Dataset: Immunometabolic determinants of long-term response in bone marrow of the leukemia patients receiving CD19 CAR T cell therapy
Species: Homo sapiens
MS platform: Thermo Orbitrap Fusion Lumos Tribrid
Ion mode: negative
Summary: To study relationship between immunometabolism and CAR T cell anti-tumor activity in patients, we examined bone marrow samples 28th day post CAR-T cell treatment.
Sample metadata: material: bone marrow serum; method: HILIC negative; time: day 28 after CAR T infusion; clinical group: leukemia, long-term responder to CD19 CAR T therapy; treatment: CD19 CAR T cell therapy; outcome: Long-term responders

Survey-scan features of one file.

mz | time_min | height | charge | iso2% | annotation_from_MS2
225.025 | 0.95 | 7.6e6 | - | - |
351.327 | 0.95 | 2.5e6 | - | - |
367.159 | 0.96 | 4.9e8 | 1 | 3 |
417.323 | 0.96 | 1.1e8 | 1 | 4 |
309.280 | 0.96 | 7.2e7 | 1 | - |
297.153 | 0.96 | 4.5e7 | 1 | 4 | C16H25O3S-
359.296 | 0.96 | 8.0e6 | - | - |
337.311 | 0.96 | 7.6e6 | - | - |
333.280 | 0.96 | 6.2e6 | - | - |
357.280 | 0.96 | 5.2e6 | - | - |
397.333 | 0.96 | 4.8e6 | - | - |
435.348 | 0.96 | 4.1e6 | 1 | - |
433.369 | 0.96 | 3.8e6 | 1 | - |
363.327 | 0.96 | 3.7e6 | - | - |
335.296 | 0.96 | 3.6e6 | - | - |
393.278 | 0.96 | 3.4e6 | - | - |
435.385 | 0.96 | 3.0e6 | 1 | - |
431.353 | 0.96 | 2.4e6 | 1 | - |
339.327 | 0.96 | 1.8e6 | - | - |
283.264 | 0.97 | 1.7e8 | 1 | 2 |
329.249 | 0.97 | 9.9e7 | 1 | - |
331.264 | 0.97 | 7.1e7 | 1 | - |
411.385 | 0.97 | 4.3e7 | 1 | - |
305.249 | 0.97 | 4.2e7 | 1 | - |
307.264 | 0.97 | 3.6e7 | 1 | - |
415.307 | 0.97 | 1.4e7 | 1 | - |
423.385 | 0.97 | 1.3e7 | 1 | - |
639.558 | 0.97 | 1.1e7 | 1 | - |
421.369 | 0.97 | 8.5e6 | 1 | - |
295.264 | 0.97 | 6.4e6 | - | - |
425.400 | 0.97 | 4.8e6 | - | - |
353.306 | 0.97 | 2.0e6 | - | - |
419.353 | 0.97 | 1.7e6 | 1 | - |
437.401 | 0.97 | 1.2e6 | - | - |
281.248 | 0.98 | 1.2e9 | 1 | 2 |
369.174 | 0.98 | 3.6e8 | 1 | 4 |
303.233 | 0.98 | 3.0e8 | 1 | - | FA 20:4, C20H32O2 [M-H]-
327.233 | 0.98 | 2.3e8 | 1 | - | FA 22:6, C22H32O2 [M-H]-
389.291 | 0.98 | 6.6e7 | 1 | 3 |
397.369 | 0.98 | 3.5e7 | 1 | - |
301.217 | 0.98 | 1.7e7 | 1 | - |
409.369 | 0.98 | 1.0e7 | 1 | - |
611.526 | 0.98 | 8.0e6 | 1 | 21 |
339.290 | 0.98 | 5.7e6 | - | - |
269.249 | 0.98 | 5.5e6 | 1 | - |
637.542 | 0.98 | 4.1e6 | 1 | - |
407.353 | 0.98 | 3.9e6 | 1 | - |
427.380 | 0.98 | 3.5e6 | - | - |
70.313 | 0.98 | 2.4e6 | - | - |
178.298 | 0.98 | 1.8e6 | - | - |
70.312 | 0.98 | 1.6e6 | - | - |
413.291 | 0.98 | 1.3e6 | - | - |
372.275 | 0.98 | 1.2e6 | - | - |
259.243 | 0.98 | 1.2e6 | - | - |
279.233 | 0.99 | 7.8e8 | 1 | - |
255.233 | 0.99 | 2.0e8 | 1 | 2 |
277.218 | 0.99 | 1.1e8 | 1 | - |
253.217 | 0.99 | 7.2e7 | 1 | - |
441.395 | 0.99 | 2.3e7 | 1 | - | C27H53O4-
397.206 | 0.99 | 1.7e7 | 1 | - |
267.233 | 0.99 | 6.5e6 | 1 | - |
311.259 | 0.99 | 4.6e6 | - | - |
609.511 | 0.99 | 3.9e6 | - | - |
325.275 | 0.99 | 2.6e6 | - | - |
365.247 | 0.99 | 2.3e6 | - | - |
431.302 | 0.99 | 2.0e6 | - | - |
551.468 | 0.99 | 1.8e6 | 1 | - |
563.504 | 0.99 | 1.4e6 | 1 | - |
341.270 | 0.99 | 1.3e6 | - | - |
171.103 | 0.99 | 1.3e6 | - | - |
453.395 | 0.99 | 1.3e6 | - | - |
355.285 | 0.99 | 1.2e6 | - | - |
557.458 | 1.00 | 2.8e7 | 1 | - |
559.473 | 1.00 | 1.4e7 | 1 | - |
227.202 | 1.00 | 1.4e7 | 1 | - |
583.257 | 1.00 | 1.4e7 | 1 | - |
116.929 | 1.00 | 1.0e7 | - | - |
561.489 | 1.00 | 5.4e6 | 1 | - |
439.380 | 1.00 | 5.4e6 | 1 | - |
437.364 | 1.00 | 3.9e6 | 1 | - |
249.186 | 1.00 | 3.4e6 | - | - |
188.002 | 1.00 | 2.9e6 | - | - |
241.217 | 1.00 | 2.4e6 | - | - |
533.458 | 1.00 | 2.2e6 | - | - |
275.202 | 1.00 | 1.8e6 | - | - |
361.260 | 1.00 | 1.3e6 | - | - |
227.997 | 1.00 | 1.3e6 | - | - |
495.406 | 1.01 | 2.8e7 | 1 | - | C30H55O5-
577.484 | 1.01 | 1.1e7 | 1 | - |
501.395 | 1.01 | 8.9e6 | 1 | - |
503.411 | 1.01 | 8.9e6 | 1 | - |
549.453 | 1.01 | 5.1e6 | 1 | - |
555.442 | 1.01 | 5.0e6 | - | - |
225.186 | 1.01 | 4.2e6 | - | - |
451.380 | 1.01 | 4.0e6 | 1 | - |
529.427 | 1.01 | 3.8e6 | 1 | - |
477.395 | 1.01 | 3.6e6 | - | - |
531.442 | 1.01 | 3.5e6 | 1 | - |
165.041 | 1.01 | 3.4e6 | - | - |
223.170 | 1.01 | 3.0e6 | - | - |
505.426 | 1.01 | 2.8e6 | - | - |
347.259 | 1.01 | 2.6e6 | - | - |
479.375 | 1.01 | 2.1e6 | - | - |
199.170 | 1.01 | 2.1e6 | - | - |
293.212 | 1.01 | 1.5e6 | - | - |
313.239 | 1.01 | 1.4e6 | - | - |
497.385 | 1.01 | 1.4e6 | - | - |
479.411 | 1.01 | 1.4e6 | - | - |
233.013 | 1.01 | 1.4e6 | - | - |
461.364 | 1.01 | 1.3e6 | 1 | - |
571.437 | 1.01 | 1.2e6 | 1 | - |
212.002 | 1.02 | 5.9e7 | 1 | 4 | C8H6NO4S-
319.228 | 1.02 | 2.2e7 | 1 | - | FA 20:4;O, C20H32O3 [M-H]-
269.131 | 1.02 | 2.2e7 | - | - | C14H22O3P-
447.348 | 1.02 | 1.5e7 | 1 | - |
449.364 | 1.02 | 1.4e7 | 1 | - |
575.468 | 1.02 | 1.1e7 | 1 | - |
425.364 | 1.02 | 1.0e7 | 1 | - | C26H49O4-
493.390 | 1.02 | 8.9e6 | 1 | - |
573.453 | 1.02 | 7.4e6 | 1 | - |
473.364 | 1.02 | 7.3e6 | 1 | - |
521.421 | 1.02 | 6.9e6 | 1 | - |
475.380 | 1.02 | 6.1e6 | 1 | - |
343.228 | 1.02 | 4.2e6 | - | - |
411.348 | 1.02 | 4.1e6 | - | - |
269.212 | 1.02 | 3.3e6 | - | - |
423.349 | 1.02 | 3.1e6 | 1 | - |
547.437 | 1.02 | 2.5e6 | 1 | - |
579.499 | 1.02 | 2.4e6 | 1 | - |
345.244 | 1.02 | 1.8e6 | - | - |
433.317 | 1.02 | 1.8e6 | - | - |
523.437 | 1.02 | 1.8e6 | 1 | - |
144.012 | 1.02 | 1.8e6 | - | - |
499.380 | 1.02 | 1.5e6 | 1 | - |
321.244 | 1.02 | 1.3e6 | - | - |
459.348 | 1.02 | 1.2e6 | - | - |
595.495 | 1.03 | 3.5e7 | 1 | 8 | C36H67O6-
445.333 | 1.03 | 2.6e7 | 1 | - |
539.432 | 1.03 | 2.5e7 | 1 | 8 | C32H59O6-
173.987 | 1.03 | 1.5e7 | 1 | 5 |
299.259 | 1.03 | 1.0e7 | 1 | - |
158.939 | 1.03 | 9.5e6 | - | - |
421.333 | 1.03 | 5.1e6 | - | - |
519.406 | 1.03 | 4.7e6 | 1 | - |
517.390 | 1.03 | 4.3e6 | 1 | - |
439.343 | 1.03 | 4.3e6 | 1 | - |
419.317 | 1.03 | 3.0e6 | - | - |
327.291 | 1.03 | 2.8e6 | 1 | - |
451.343 | 1.03 | 2.7e6 | - | - |
433.333 | 1.03 | 2.3e6 | - | - |
545.422 | 1.03 | 1.4e6 | - | - |
471.348 | 1.03 | 1.3e6 | - | - |
395.317 | 1.03 | 1.3e6 | - | - |
159.939 | 1.03 | 1.2e6 | - | - |
593.479 | 1.04 | 3.0e7 | 1 | - | C36H65O6-
467.375 | 1.04 | 1.9e7 | 1 | - | C28H51O5-
465.359 | 1.04 | 1.1e7 | 1 | - | C28H49O5-
297.244 | 1.04 | 1.1e7 | 1 | - | C18H33O3-
391.286 | 1.04 | 9.8e6 | 1 | - | C24H39O4-
463.344 | 1.04 | 8.3e6 | 1 | - |
491.375 | 1.04 | 7.2e6 | 1 | - |
591.464 | 1.04 | 5.8e6 | 1 | - |
511.401 | 1.04 | 4.6e6 | 1 | - |
437.328 | 1.04 | 4.6e6 | 1 | - |
295.228 | 1.04 | 4.3e6 | 1 | - |
443.317 | 1.04 | 4.1e6 | - | - |
567.463 | 1.04 | 3.8e6 | 1 | - |
144.045 | 1.04 | 3.7e6 | - | - |
489.359 | 1.04 | 3.4e6 | 1 | - |
259.010 | 1.04 | 2.7e6 | 2 | - |
453.359 | 1.04 | 2.6e6 | - | - |
461.328 | 1.04 | 2.3e6 | - | - |
417.302 | 1.04 | 2.2e6 | - | - |
435.312 | 1.04 | 2.0e6 | - | - |
393.301 | 1.04 | 1.9e6 | - | - |
515.374 | 1.04 | 1.9e6 | - | - |
415.322 | 1.04 | 1.8e6 | - | - |
285.243 | 1.04 | 1.8e6 | - | - |
565.448 | 1.04 | 1.8e6 | - | - |
535.401 | 1.04 | 1.7e6 | 1 | - |
431.317 | 1.04 | 1.5e6 | 1 | - |
195.139 | 1.04 | 1.3e6 | - | - |
479.338 | 1.04 | 1.2e6 | - | - |
293.176 | 1.05 | 1.6e7 | 1 | - |
271.228 | 1.05 | 1.2e7 | 1 | - | C16H31O3-
537.416 | 1.05 | 8.2e6 | 1 | - |
236.105 | 1.05 | 4.3e6 | - | - |
221.155 | 1.05 | 3.4e6 | - | - |
365.270 | 1.05 | 3.2e6 | - | - |
483.369 | 1.05 | 2.3e6 | 1 | - |
309.171 | 1.05 | 2.1e6 | - | - |
311.223 | 1.05 | 1.9e6 | - | - |
509.385 | 1.05 | 1.7e6 | - | - |
481.354 | 1.05 | 1.6e6 | 1 | - |
313.239 | 1.05 | 1.4e6 | - | - |
315.254 | 1.05 | 1.4e6 | - | - |
112.986 | 1.08 | 7.9e6 | - | - |
157.901 | 1.08 | 5.8e6 | - | - |
100.934 | 1.09 | 2.9e6 | - | - |
130.944 | 1.09 | 1.7e6 | - | - |
